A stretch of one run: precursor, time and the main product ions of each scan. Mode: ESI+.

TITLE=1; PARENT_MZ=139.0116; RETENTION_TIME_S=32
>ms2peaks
[97.006,100]
[78.995,28]
[118.015,11]
[79.022,7]
[109.009,7]
[110.009,7]
[122.969,6]
[86.992,6]
[96.986,6]
[88.991,5]
[96.953,4]
[100.003,4]
[109.962,4]
[98.005,4]

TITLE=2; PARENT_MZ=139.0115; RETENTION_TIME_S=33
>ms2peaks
[97.007,100]
[78.995,25]
[88.995,18]
[122.968,14]
[108.987,10]
[79.019,8]
[87.999,8]
[104.994,8]
[104.960,6]
[123.975,6]
[99.002,6]
[120.987,6]
[90.998,5]
[118.015,4]

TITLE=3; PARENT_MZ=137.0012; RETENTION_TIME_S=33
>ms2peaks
[86.993,100]
[95.999,97]
[95.008,93]
[104.013,38]
[77.987,29]
[116.004,28]
[86.002,19]
[97.003,17]
[106.998,11]
[94.967,8]
[103.996,7]
[85.989,7]
[87.928,7]
[87.990,6]

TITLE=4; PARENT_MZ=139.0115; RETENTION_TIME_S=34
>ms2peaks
[97.006,100]
[78.996,32]
[88.990,12]
[122.966,11]
[94.974,6]
[115.018,5]
[123.978,5]
[109.009,5]
[79.020,4]
[100.996,3]
[104.956,3]
[98.010,3]
[125.957,3]
[118.019,3]

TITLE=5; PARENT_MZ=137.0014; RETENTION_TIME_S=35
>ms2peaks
[95.009,100]
[86.993,89]
[95.998,87]
[104.014,57]
[116.007,50]
[97.001,25]
[77.986,16]
[76.997,12]
[86.004,12]
[106.999,10]
[125.008,8]
[88.065,6]
[87.997,6]
[120.961,5]

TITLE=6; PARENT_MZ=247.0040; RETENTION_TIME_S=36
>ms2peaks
[159.006,100]
[187.002,49]
[143.982,44]
[143.011,43]
[168.991,29]
[186.927,23]
[168.920,20]
[125.000,19]
[171.903,18]
[140.993,17]
[153.894,13]
[171.978,6]
[160.008,5]
[99.003,4]

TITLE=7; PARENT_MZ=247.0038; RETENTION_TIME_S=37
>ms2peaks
[159.007,100]
[187.002,55]
[143.012,44]
[186.928,30]
[143.983,27]
[168.992,22]
[168.918,19]
[171.905,18]
[125.000,15]
[140.995,15]
[153.894,11]
[125.973,9]
[171.977,8]
[90.903,5]

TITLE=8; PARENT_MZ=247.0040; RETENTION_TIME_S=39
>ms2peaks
[159.007,100]
[187.001,31]
[143.011,26]
[143.982,25]
[171.904,23]
[125.000,17]
[168.992,14]
[140.996,13]
[153.894,11]
[186.928,10]
[171.978,9]
[168.918,9]
[90.902,7]
[99.004,6]

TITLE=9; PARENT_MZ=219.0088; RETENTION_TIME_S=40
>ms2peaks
[159.007,100]
[143.983,33]
[158.953,14]
[200.998,11]
[219.010,10]
[140.993,6]
[157.014,6]
[99.003,5]
[79.019,5]
[125.973,5]
[99.074,4]
[118.143,3]
[109.010,3]
[142.975,3]

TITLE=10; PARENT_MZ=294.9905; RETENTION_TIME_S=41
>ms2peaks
[234.987,100]
[174.986,38]
[176.989,19]
[138.960,9]
[79.022,9]
[120.960,7]
[128.952,7]
[122.970,7]
[228.872,7]
[200.966,6]
[156.978,6]
[170.950,6]
[235.087,6]
[279.120,6]

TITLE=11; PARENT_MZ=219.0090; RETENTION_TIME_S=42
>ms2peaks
[159.008,100]
[143.982,39]
[140.993,21]
[99.006,14]
[158.956,14]
[219.009,10]
[97.006,10]
[143.928,9]
[200.999,5]
[130.009,5]
[110.011,4]
[161.993,4]
[119.016,4]
[92.973,4]

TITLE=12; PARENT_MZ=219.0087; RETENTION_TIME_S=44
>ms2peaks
[159.007,100]
[143.983,25]
[140.993,11]
[158.958,6]
[97.005,6]
[99.004,6]
[219.005,6]
[174.982,5]
[125.973,5]
[114.024,5]
[164.094,4]
[108.046,4]
[123.019,3]
[145.978,3]

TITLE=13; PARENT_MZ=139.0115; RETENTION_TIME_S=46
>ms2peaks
[97.007,100]
[78.996,26]
[79.021,13]
[122.970,11]
[88.991,10]
[120.988,9]
[104.956,8]
[125.954,8]
[101.991,6]
[108.987,6]
[87.987,4]
[123.974,4]
[80.046,3]
[80.992,3]

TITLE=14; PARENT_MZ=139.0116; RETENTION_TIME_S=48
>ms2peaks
[97.007,100]
[78.996,84]
[122.969,29]
[118.018,14]
[109.012,10]
[89.993,9]
[123.977,9]
[115.017,8]
[120.991,8]
[106.012,8]
[79.021,7]
[86.994,7]
[104.957,6]
[88.994,6]

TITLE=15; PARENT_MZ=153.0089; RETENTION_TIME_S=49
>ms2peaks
[97.006,100]
[78.997,35]
[101.013,33]
[140.980,31]
[118.016,30]
[110.019,29]
[141.016,25]
[123.008,21]
[104.995,21]
[122.968,20]
[138.998,19]
[88.990,17]
[109.010,17]
[141.987,14]

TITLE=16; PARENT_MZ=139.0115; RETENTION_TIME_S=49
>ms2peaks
[97.007,100]
[78.996,24]
[122.967,13]
[88.991,11]
[79.022,11]
[118.019,7]
[125.956,5]
[97.998,4]
[99.009,4]
[105.963,4]
[101.000,4]
[115.018,3]
[70.976,3]
[109.012,3]

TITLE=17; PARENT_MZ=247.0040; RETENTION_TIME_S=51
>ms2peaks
[159.006,100]
[187.001,67]
[143.011,51]
[186.928,35]
[125.002,33]
[168.988,27]
[171.905,27]
[143.983,25]
[153.893,23]
[140.996,20]
[189.912,10]
[168.917,9]
[126.923,7]
[90.902,6]

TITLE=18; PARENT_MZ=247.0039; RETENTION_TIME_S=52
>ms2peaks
[159.006,100]
[187.002,55]
[143.011,42]
[171.902,35]
[186.929,31]
[168.990,29]
[125.001,28]
[143.983,26]
[168.916,21]
[140.995,20]
[153.893,19]
[189.915,10]
[108.912,10]
[90.903,8]

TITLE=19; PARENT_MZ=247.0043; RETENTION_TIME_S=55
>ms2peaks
[159.006,100]
[143.012,38]
[187.004,33]
[186.926,32]
[171.904,31]
[153.893,26]
[168.917,20]
[168.990,19]
[143.984,13]
[108.913,11]
[189.913,10]
[90.903,8]
[125.003,7]
[140.995,6]

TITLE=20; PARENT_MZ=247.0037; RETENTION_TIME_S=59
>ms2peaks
[159.007,100]
[187.002,67]
[143.011,45]
[186.927,39]
[168.992,32]
[143.983,29]
[125.001,27]
[171.904,23]
[90.903,22]
[168.916,18]
[153.895,18]
[189.916,18]
[140.998,13]
[160.012,11]

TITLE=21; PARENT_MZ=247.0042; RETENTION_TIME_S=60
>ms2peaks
[159.006,100]
[187.002,60]
[143.011,55]
[171.906,41]
[168.989,37]
[186.928,36]
[143.984,34]
[125.001,26]
[153.893,25]
[168.919,21]
[90.902,18]
[140.995,18]
[189.915,14]
[97.007,7]

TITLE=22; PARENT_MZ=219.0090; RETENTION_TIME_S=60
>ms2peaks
[159.007,100]
[143.983,43]
[140.994,17]
[158.950,12]
[145.974,7]
[160.017,6]
[143.926,6]
[157.015,6]
[89.999,6]
[219.006,6]
[134.954,6]
[118.987,4]
[120.000,4]
[129.003,4]

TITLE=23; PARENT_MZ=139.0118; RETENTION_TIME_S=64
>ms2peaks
[97.007,100]
[78.996,27]
[104.959,17]
[118.016,9]
[108.989,7]
[88.992,7]
[123.974,6]
[122.970,6]
[105.966,6]
[125.957,6]
[120.988,5]
[90.999,5]
[105.009,5]
[79.080,4]

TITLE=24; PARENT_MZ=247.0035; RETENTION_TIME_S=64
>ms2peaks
[159.006,100]
[187.001,63]
[143.010,54]
[186.928,40]
[171.905,28]
[168.991,23]
[143.983,21]
[189.913,21]
[140.995,19]
[168.917,18]
[125.002,16]
[153.892,14]
[99.001,7]
[90.904,6]

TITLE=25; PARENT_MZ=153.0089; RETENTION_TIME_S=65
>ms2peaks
[97.007,100]
[78.996,39]
[140.979,25]
[101.014,23]
[141.988,15]
[108.989,13]
[123.007,12]
[104.994,12]
[141.014,11]
[138.998,11]
[88.991,10]
[109.011,10]
[106.968,6]
[118.019,6]

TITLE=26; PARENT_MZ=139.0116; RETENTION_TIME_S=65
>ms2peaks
[97.007,100]
[122.969,33]
[78.995,26]
[108.991,19]
[88.993,12]
[118.018,10]
[91.952,7]
[104.957,6]
[88.961,6]
[80.990,6]
[90.982,4]
[95.008,4]
[97.040,4]
[79.985,4]

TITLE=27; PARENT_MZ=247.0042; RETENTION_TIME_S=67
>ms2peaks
[159.006,100]
[187.003,53]
[143.984,48]
[186.927,38]
[153.895,35]
[143.012,35]
[125.000,32]
[171.905,29]
[168.990,26]
[168.915,19]
[90.903,13]
[140.995,12]
[189.918,12]
[173.900,4]

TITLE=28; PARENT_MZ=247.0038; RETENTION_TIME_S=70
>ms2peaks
[159.006,100]
[187.001,73]
[143.011,68]
[143.981,63]
[186.927,54]
[125.001,47]
[140.995,40]
[153.893,29]
[168.990,26]
[171.905,19]
[168.918,17]
[90.904,16]
[125.969,15]
[158.963,9]

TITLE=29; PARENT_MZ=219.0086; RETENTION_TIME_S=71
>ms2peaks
[159.006,100]
[143.981,43]
[97.006,16]
[140.992,14]
[160.008,9]
[150.954,7]
[141.988,7]
[122.985,6]
[98.004,6]
[73.941,6]
[158.942,5]
[103.005,5]
[113.983,5]
[99.002,5]

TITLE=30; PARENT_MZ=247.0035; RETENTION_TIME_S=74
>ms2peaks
[159.006,100]
[187.001,77]
[143.011,56]
[171.903,54]
[186.927,53]
[140.995,33]
[168.991,24]
[143.983,19]
[168.916,18]
[90.901,16]
[153.894,15]
[125.000,14]
[108.911,9]
[189.918,8]

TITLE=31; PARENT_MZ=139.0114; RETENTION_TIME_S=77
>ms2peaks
[97.007,100]
[78.996,39]
[104.957,12]
[122.966,11]
[79.021,8]
[109.009,8]
[123.975,8]
[88.994,7]
[120.987,6]
[76.963,5]
[105.016,4]
[118.014,4]
[88.072,4]
[88.017,4]

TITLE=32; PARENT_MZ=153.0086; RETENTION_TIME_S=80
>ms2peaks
[97.007,100]
[78.997,29]
[140.978,26]
[141.016,25]
[118.017,23]
[101.012,21]
[123.007,21]
[109.006,15]
[141.984,13]
[139.001,12]
[79.022,8]
[104.990,7]
[142.994,6]
[150.971,5]

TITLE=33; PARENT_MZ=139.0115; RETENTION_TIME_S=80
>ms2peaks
[97.007,100]
[78.997,34]
[122.967,19]
[109.010,9]
[104.958,9]
[108.992,8]
[97.999,7]
[110.006,7]
[123.976,6]
[90.980,6]
[95.994,4]
[93.035,4]
[120.023,4]
[106.011,4]

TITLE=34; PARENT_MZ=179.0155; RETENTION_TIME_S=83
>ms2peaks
[101.002,100]
[159.005,73]
[140.010,35]
[142.974,31]
[119.014,12]
[79.025,10]
[156.974,10]
[143.985,9]
[99.003,8]
[132.998,8]
[134.955,7]
[160.011,7]
[150.952,6]
[110.863,5]

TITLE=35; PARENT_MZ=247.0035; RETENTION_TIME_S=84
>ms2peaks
[159.006,100]
[187.001,72]
[186.926,46]
[143.011,28]
[143.982,26]
[168.991,26]
[171.903,24]
[140.997,21]
[168.918,17]
[153.894,14]
[125.003,9]
[90.902,9]
[189.915,8]
[126.924,6]

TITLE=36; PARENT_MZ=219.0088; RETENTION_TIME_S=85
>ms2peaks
[159.007,100]
[140.996,28]
[143.984,26]
[158.953,13]
[145.974,11]
[97.005,8]
[176.979,8]
[93.944,8]
[99.003,8]
[125.971,7]
[122.986,6]
[109.012,6]
[160.957,6]
[116.005,6]

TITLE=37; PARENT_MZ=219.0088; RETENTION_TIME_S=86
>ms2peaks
[159.008,100]
[143.983,95]
[140.997,17]
[158.951,14]
[200.999,13]
[99.001,13]
[141.985,10]
[203.985,7]
[219.007,6]
[143.937,5]
[107.960,5]
[125.974,5]
[145.962,5]
[152.969,5]

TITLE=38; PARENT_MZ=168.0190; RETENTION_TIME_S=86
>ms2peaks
[101.998,100]
[108.017,85]
[109.006,77]
[138.017,65]
[101.006,48]
[100.001,48]
[92.994,34]
[111.003,34]
[138.989,25]
[102.968,22]
[120.981,22]
[110.010,20]
[97.004,16]
[88.007,12]

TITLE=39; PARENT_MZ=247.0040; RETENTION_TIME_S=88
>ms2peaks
[159.007,100]
[143.012,70]
[187.002,59]
[186.927,41]
[171.904,32]
[143.981,30]
[168.991,27]
[125.000,23]
[153.893,22]
[168.916,18]
[140.996,13]
[138.999,9]
[189.914,6]
[204.938,6]

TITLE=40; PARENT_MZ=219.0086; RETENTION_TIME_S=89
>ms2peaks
[159.006,100]
[143.981,39]
[140.998,17]
[134.959,12]
[99.001,12]
[143.932,10]
[97.007,9]
[141.988,9]
[201.000,8]
[160.012,6]
[125.976,6]
[123.975,6]
[158.951,6]
[122.983,5]

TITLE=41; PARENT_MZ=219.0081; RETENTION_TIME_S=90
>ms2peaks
[159.006,100]
[143.982,30]
[158.956,21]
[97.007,19]
[140.996,17]
[143.929,15]
[161.998,15]
[219.010,13]
[99.007,9]
[152.969,6]
[98.986,5]
[184.988,5]
[125.974,4]
[149.040,4]

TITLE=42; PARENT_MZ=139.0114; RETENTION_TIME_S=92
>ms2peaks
[97.007,100]
[78.996,33]
[108.989,20]
[88.993,19]
[104.961,17]
[118.011,15]
[100.998,14]
[79.019,12]
[100.004,11]
[73.959,11]
[90.976,9]
[83.046,9]
[123.979,9]
[115.015,9]

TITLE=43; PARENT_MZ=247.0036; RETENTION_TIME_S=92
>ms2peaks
[159.006,100]
[143.011,72]
[187.001,68]
[186.930,45]
[143.983,41]
[125.001,38]
[168.917,31]
[140.996,29]
[168.991,26]
[171.904,26]
[153.892,22]
[189.912,14]
[90.902,10]
[105.044,9]

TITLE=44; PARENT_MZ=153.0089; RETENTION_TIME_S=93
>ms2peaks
[97.007,100]
[123.009,47]
[140.979,39]
[78.995,36]
[118.015,23]
[141.012,19]
[104.995,18]
[90.981,17]
[110.016,16]
[141.986,15]
[108.989,14]
[101.014,12]
[90.950,12]
[88.990,9]

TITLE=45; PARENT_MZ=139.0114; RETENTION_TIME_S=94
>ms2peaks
[97.007,100]
[78.996,33]
[118.018,18]
[123.980,16]
[104.964,13]
[110.001,11]
[120.025,11]
[109.008,11]
[88.991,8]
[79.021,7]
[122.968,7]
[87.990,6]
[98.998,6]
[120.991,5]

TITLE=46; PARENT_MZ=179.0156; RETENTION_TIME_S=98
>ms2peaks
[159.006,100]
[101.002,59]
[142.975,42]
[140.010,32]
[91.053,27]
[143.983,16]
[174.985,16]
[92.058,13]
[134.954,12]
[158.985,10]
[160.010,10]
[110.010,8]
[118.999,8]
[173.026,7]

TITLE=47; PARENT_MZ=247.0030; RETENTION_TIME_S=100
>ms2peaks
[159.007,100]
[187.001,63]
[186.927,58]
[143.980,44]
[171.903,40]
[168.991,40]
[153.892,39]
[143.011,38]
[125.001,20]
[189.915,20]
[168.917,19]
[204.934,15]
[140.998,12]
[90.904,12]

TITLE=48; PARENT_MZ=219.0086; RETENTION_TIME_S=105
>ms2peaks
[159.006,100]
[143.983,60]
[140.997,29]
[158.954,20]
[120.981,7]
[92.910,7]
[145.976,6]
[122.983,6]
[169.008,6]
[144.968,5]
[143.932,5]
[150.948,4]
[129.008,4]
[105.044,4]

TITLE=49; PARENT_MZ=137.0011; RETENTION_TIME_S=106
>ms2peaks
[86.992,100]
[95.009,76]
[104.014,50]
[95.999,45]
[86.002,28]
[77.988,20]
[102.952,10]
[87.997,10]
[97.002,10]
[76.998,10]
[108.001,7]
[78.996,7]
[71.006,5]
[109.985,4]

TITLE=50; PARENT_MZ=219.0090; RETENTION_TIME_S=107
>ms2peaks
[159.006,100]
[143.981,40]
[158.952,13]
[140.998,12]
[97.007,9]
[176.975,7]
[161.002,7]
[143.926,7]
[152.969,7]
[157.011,6]
[95.007,5]
[137.001,5]
[119.956,5]
[120.000,4]

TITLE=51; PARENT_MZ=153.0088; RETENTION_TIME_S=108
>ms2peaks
[97.007,100]
[141.016,44]
[101.013,26]
[110.019,24]
[140.980,19]
[78.995,13]
[123.006,13]
[109.011,13]
[122.969,13]
[104.994,11]
[118.016,10]
[123.976,9]
[138.998,9]
[88.993,8]

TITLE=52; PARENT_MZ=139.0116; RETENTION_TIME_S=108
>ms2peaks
[97.008,100]
[78.997,40]
[88.994,18]
[99.003,17]
[79.022,14]
[118.015,12]
[104.965,10]
[109.012,9]
[90.976,8]
[125.956,8]
[122.969,8]
[115.016,7]
[125.910,6]
[86.981,6]

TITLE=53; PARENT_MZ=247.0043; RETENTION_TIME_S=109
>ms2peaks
[159.006,100]
[187.002,75]
[186.928,69]
[171.904,54]
[168.917,37]
[143.011,26]
[143.981,22]
[153.893,18]
[90.902,18]
[140.995,17]
[168.989,15]
[189.917,9]
[108.915,7]
[109.978,7]

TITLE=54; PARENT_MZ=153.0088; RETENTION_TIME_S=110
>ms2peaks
[97.006,100]
[141.015,45]
[78.996,37]
[123.008,26]
[118.017,25]
[104.994,19]
[101.011,18]
[140.979,18]
[109.009,15]
[141.988,12]
[110.016,11]
[139.003,10]
[108.995,10]
[122.969,9]

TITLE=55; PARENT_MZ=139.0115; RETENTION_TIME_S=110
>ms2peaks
[97.007,100]
[78.995,26]
[122.968,21]
[79.018,11]
[88.991,10]
[95.009,8]
[100.994,8]
[125.962,8]
[86.994,7]
[98.018,6]
[121.041,5]
[88.001,5]
[69.984,5]
[110.005,5]

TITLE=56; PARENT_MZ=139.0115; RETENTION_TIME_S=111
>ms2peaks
[97.007,100]
[78.993,18]
[108.990,9]
[88.993,9]
[95.998,8]
[87.992,8]
[109.017,8]
[122.965,7]
[115.010,7]
[80.996,7]
[106.015,7]
[93.037,7]
[77.986,6]
[87.001,6]

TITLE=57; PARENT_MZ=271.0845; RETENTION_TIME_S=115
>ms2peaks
[98.976,100]
[223.073,52]
[158.997,45]
[116.984,36]
[219.015,31]
[201.006,26]
[110.971,24]
[185.012,23]
[134.990,21]
[231.017,21]
[237.024,21]
[267.036,17]
[189.009,17]
[194.997,16]

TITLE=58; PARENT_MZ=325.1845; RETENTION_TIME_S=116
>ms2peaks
[248.090,100]
[186.930,73]
[191.076,70]
[171.904,48]
[127.113,41]
[168.918,33]
[187.001,30]
[85.027,29]
[159.001,24]
[177.007,23]
[134.999,23]
[153.892,22]
[246.933,22]
[168.993,20]

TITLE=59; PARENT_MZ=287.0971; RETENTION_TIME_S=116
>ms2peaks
[191.074,100]
[248.094,67]
[98.974,37]
[209.070,26]
[233.072,23]
[116.988,18]
[215.057,17]
[177.007,15]
[182.075,15]
[148.007,9]
[237.100,9]
[189.078,7]
[207.086,7]
[146.994,7]

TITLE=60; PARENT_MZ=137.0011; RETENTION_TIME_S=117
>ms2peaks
[95.009,100]
[86.993,78]
[96.001,48]
[86.003,45]
[104.015,37]
[77.988,36]
[116.003,34]
[87.998,13]
[97.004,9]
[125.009,9]
[99.009,9]
[73.980,7]
[108.997,6]
[100.000,6]

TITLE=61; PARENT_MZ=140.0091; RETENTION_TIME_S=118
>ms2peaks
[97.008,100]
[99.003,75]
[78.996,44]
[125.954,22]
[118.994,18]
[106.995,17]
[124.960,13]
[115.019,13]
[125.005,12]
[80.992,10]
[88.963,10]
[118.012,9]
[107.961,9]
[110.010,9]

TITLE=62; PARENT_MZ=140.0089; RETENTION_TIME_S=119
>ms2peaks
[97.006,100]
[99.001,96]
[124.965,74]
[78.997,62]
[117.011,30]
[80.992,27]
[101.996,21]
[122.966,21]
[115.015,17]
[114.023,17]
[124.987,16]
[101.004,15]
[98.013,14]
[116.996,13]

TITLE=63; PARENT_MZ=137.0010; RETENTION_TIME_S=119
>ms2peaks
[95.008,100]
[95.998,73]
[86.992,49]
[104.014,36]
[77.987,33]
[86.002,19]
[125.010,14]
[105.013,10]
[97.001,10]
[116.003,10]
[108.011,7]
[109.987,4]
[87.099,4]
[120.967,3]

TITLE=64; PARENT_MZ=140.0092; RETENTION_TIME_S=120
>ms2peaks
[97.007,100]
[99.004,89]
[78.996,30]
[124.962,17]
[88.993,15]
[110.005,14]
[118.993,14]
[80.997,12]
[117.012,11]
[116.998,11]
[106.980,10]
[115.021,8]
[122.968,7]
[100.992,7]

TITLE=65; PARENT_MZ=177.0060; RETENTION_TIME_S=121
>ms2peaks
[95.008,100]
[104.014,39]
[96.006,28]
[86.002,22]
[117.002,16]
[86.999,15]
[116.005,13]
[97.003,12]
[126.008,11]
[117.998,11]
[87.992,9]
[125.011,8]
[146.006,7]
[105.012,7]

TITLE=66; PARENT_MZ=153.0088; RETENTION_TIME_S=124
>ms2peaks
[97.007,100]
[141.016,41]
[101.012,36]
[110.019,28]
[140.982,26]
[123.007,22]
[109.010,18]
[108.988,15]
[78.996,14]
[127.001,13]
[104.995,13]
[118.017,13]
[106.972,13]
[150.961,8]

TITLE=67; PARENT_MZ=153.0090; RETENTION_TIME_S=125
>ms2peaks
[97.007,100]
[78.995,42]
[101.013,34]
[110.018,31]
[140.977,28]
[123.005,20]
[127.000,19]
[141.016,18]
[104.993,18]
[90.978,15]
[108.990,14]
[104.959,11]
[141.983,11]
[118.016,10]

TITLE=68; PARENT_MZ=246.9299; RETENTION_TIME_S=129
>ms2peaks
[159.006,100]
[186.927,82]
[171.904,63]
[187.002,60]
[153.894,48]
[143.012,46]
[143.982,43]
[168.918,32]
[168.990,26]
[140.995,18]
[189.916,14]
[125.000,12]
[157.012,10]
[204.935,6]

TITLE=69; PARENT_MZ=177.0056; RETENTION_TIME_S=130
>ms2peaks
[95.008,100]
[104.013,40]
[96.005,26]
[86.002,20]
[116.005,18]
[117.003,16]
[105.012,14]
[86.998,13]
[125.009,12]
[97.003,11]
[147.006,9]
[126.009,8]
[117.998,7]
[87.992,7]

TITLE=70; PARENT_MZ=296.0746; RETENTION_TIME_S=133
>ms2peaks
[257.069,100]
[98.975,59]
[116.984,37]
[146.996,33]
[191.040,31]
[110.975,29]
[182.036,26]
[128.989,22]
[177.006,18]
[153.008,18]
[201.006,16]
[219.017,15]
[165.005,15]
[134.038,15]

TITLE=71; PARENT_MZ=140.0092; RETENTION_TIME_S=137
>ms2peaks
[97.007,100]
[99.001,47]
[101.996,28]
[80.995,17]
[78.997,17]
[125.970,14]
[110.000,11]
[77.017,10]
[122.987,9]
[124.958,8]
[122.972,8]
[110.994,7]
[96.968,7]
[123.008,6]

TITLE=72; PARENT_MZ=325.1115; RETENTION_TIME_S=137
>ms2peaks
[186.927,100]
[171.903,32]
[246.930,32]
[145.048,26]
[85.026,23]
[159.006,20]
[143.012,19]
[168.991,17]
[186.997,14]
[109.032,13]
[168.919,12]
[124.998,10]
[115.041,10]
[79.016,9]

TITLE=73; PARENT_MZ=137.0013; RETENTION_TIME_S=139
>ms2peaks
[95.008,100]
[86.992,84]
[95.998,78]
[104.014,75]
[86.002,43]
[116.005,26]
[77.986,24]
[99.003,9]
[116.994,7]
[108.015,5]
[105.011,5]
[85.865,4]
[89.939,4]
[80.013,4]

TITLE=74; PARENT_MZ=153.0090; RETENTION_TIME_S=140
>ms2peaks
[97.007,100]
[78.995,40]
[140.980,38]
[141.015,30]
[108.990,27]
[110.018,19]
[123.007,19]
[101.012,14]
[90.978,13]
[109.008,13]
[104.995,12]
[141.988,12]
[74.930,11]
[118.015,11]

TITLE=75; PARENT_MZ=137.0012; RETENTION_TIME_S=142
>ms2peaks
[95.008,100]
[86.992,77]
[95.998,71]
[104.014,65]
[77.987,35]
[86.003,23]
[97.006,16]
[116.003,16]
[87.995,12]
[125.009,10]
[120.964,5]
[76.997,5]
[113.019,5]
[97.048,4]

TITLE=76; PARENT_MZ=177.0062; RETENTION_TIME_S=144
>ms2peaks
[95.009,100]
[104.014,67]
[86.003,28]
[117.004,19]
[116.005,17]
[86.994,15]
[96.006,14]
[105.011,12]
[126.009,11]
[118.002,9]
[97.004,9]
[147.004,8]
[125.011,8]
[108.994,6]

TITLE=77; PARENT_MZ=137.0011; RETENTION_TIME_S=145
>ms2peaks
[95.008,100]
[95.998,73]
[86.992,67]
[104.014,57]
[77.988,17]
[86.003,14]
[116.004,8]
[107.003,7]
[76.997,6]
[87.927,5]
[102.952,5]
[87.996,4]
[78.983,4]
[78.915,3]

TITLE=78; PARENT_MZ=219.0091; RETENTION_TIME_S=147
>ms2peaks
[159.006,100]
[143.983,39]
[140.996,16]
[201.006,13]
[142.974,9]
[122.983,7]
[219.010,7]
[152.967,6]
[150.960,6]
[164.851,5]
[143.930,5]
[158.956,5]
[122.968,4]
[160.997,4]

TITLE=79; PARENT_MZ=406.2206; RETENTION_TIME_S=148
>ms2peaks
[406.221,100]
[133.063,10]
[261.108,9]
[197.091,8]
[147.078,7]
[105.072,7]
[83.049,5]
[149.060,5]
[181.058,5]
[97.953,4]
[388.215,4]
[199.112,4]
[161.088,4]
[145.062,4]

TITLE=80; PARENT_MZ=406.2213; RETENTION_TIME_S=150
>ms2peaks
[406.226,100]
[306.169,21]
[198.100,20]
[134.982,18]
[162.050,17]
[394.847,16]
[145.099,16]
[295.130,16]
[197.005,15]
[205.054,14]
[171.881,14]
[232.977,13]
[233.002,13]
[290.044,12]

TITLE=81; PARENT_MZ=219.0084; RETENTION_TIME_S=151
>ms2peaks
[159.007,100]
[143.985,51]
[158.951,11]
[99.002,9]
[219.011,8]
[141.993,6]
[125.970,5]
[122.984,5]
[134.957,4]
[160.012,4]
[200.997,4]
[140.994,4]
[145.973,4]
[80.992,4]

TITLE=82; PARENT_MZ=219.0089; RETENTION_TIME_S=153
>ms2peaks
[159.007,100]
[143.982,36]
[140.997,19]
[158.954,18]
[201.000,8]
[97.006,6]
[219.012,6]
[143.930,6]
[142.970,6]
[110.983,6]
[155.971,5]
[160.011,5]
[192.963,5]
[168.958,5]

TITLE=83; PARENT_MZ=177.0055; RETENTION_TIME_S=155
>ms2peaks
[95.008,100]
[104.014,56]
[96.005,29]
[86.001,25]
[86.992,18]
[116.005,18]
[125.009,17]
[117.003,14]
[105.011,13]
[147.005,13]
[76.997,12]
[97.005,12]
[118.000,11]
[126.009,11]

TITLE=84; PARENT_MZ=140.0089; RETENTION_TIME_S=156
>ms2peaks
[99.004,100]
[97.006,92]
[117.012,32]
[108.987,30]
[78.997,28]
[110.009,24]
[101.989,19]
[124.967,16]
[76.928,15]
[80.023,14]
[107.957,14]
[122.965,11]
[88.994,11]
[135.964,10]

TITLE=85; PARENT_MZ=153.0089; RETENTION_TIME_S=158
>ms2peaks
[97.006,100]
[78.997,50]
[141.017,50]
[140.976,27]
[90.979,26]
[138.998,26]
[101.014,18]
[79.020,16]
[88.988,14]
[122.968,13]
[118.017,12]
[108.989,12]
[104.960,12]
[109.013,11]

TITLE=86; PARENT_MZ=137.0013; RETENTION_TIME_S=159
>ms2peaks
[95.009,100]
[95.997,93]
[86.992,84]
[104.015,57]
[77.985,16]
[76.998,14]
[125.011,11]
[116.005,9]
[99.003,7]
[118.947,7]
[118.000,7]
[87.991,6]
[87.930,6]
[85.087,6]

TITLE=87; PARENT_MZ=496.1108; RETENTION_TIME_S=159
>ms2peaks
[287.200,100]
[259.171,48]
[299.203,34]
[133.100,23]
[121.102,20]
[407.064,13]
[315.086,13]
[107.084,11]
[317.213,11]
[389.053,11]
[119.085,10]
[217.120,9]
[288.207,9]
[191.106,9]

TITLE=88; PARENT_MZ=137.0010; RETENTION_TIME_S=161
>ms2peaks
[86.992,100]
[95.008,78]
[104.015,54]
[95.997,43]
[77.986,40]
[86.003,32]
[116.004,15]
[97.004,13]
[87.996,13]
[117.003,10]
[108.008,9]
[78.993,8]
[87.928,8]
[125.010,6]

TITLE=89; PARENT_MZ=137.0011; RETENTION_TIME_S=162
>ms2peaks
[95.008,100]
[86.993,75]
[95.997,50]
[77.986,47]
[104.015,38]
[86.002,34]
[97.003,19]
[116.005,15]
[125.009,10]
[76.997,8]
[118.945,8]
[87.927,5]
[79.020,5]
[101.996,5]

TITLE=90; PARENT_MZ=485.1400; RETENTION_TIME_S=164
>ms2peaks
[485.144,100]
[307.058,23]
[323.088,17]
[322.081,5]
[202.993,5]
[381.076,2]
[185.041,2]
[219.026,2]
[324.092,1]
[308.058,1]
[237.042,1]
[240.020,1]
[297.109,1]
[120.050,1]

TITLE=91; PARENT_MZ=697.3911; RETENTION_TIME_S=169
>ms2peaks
[173.133,100]
[125.023,85]
[313.182,80]
[133.099,69]
[273.148,64]
[255.138,51]
[349.200,43]
[161.133,42]
[295.167,39]
[283.171,37]
[191.143,37]
[97.028,26]
[145.100,26]
[105.071,23]

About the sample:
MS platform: Maxis II HD Bruker q-TOF
Run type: standard
Project: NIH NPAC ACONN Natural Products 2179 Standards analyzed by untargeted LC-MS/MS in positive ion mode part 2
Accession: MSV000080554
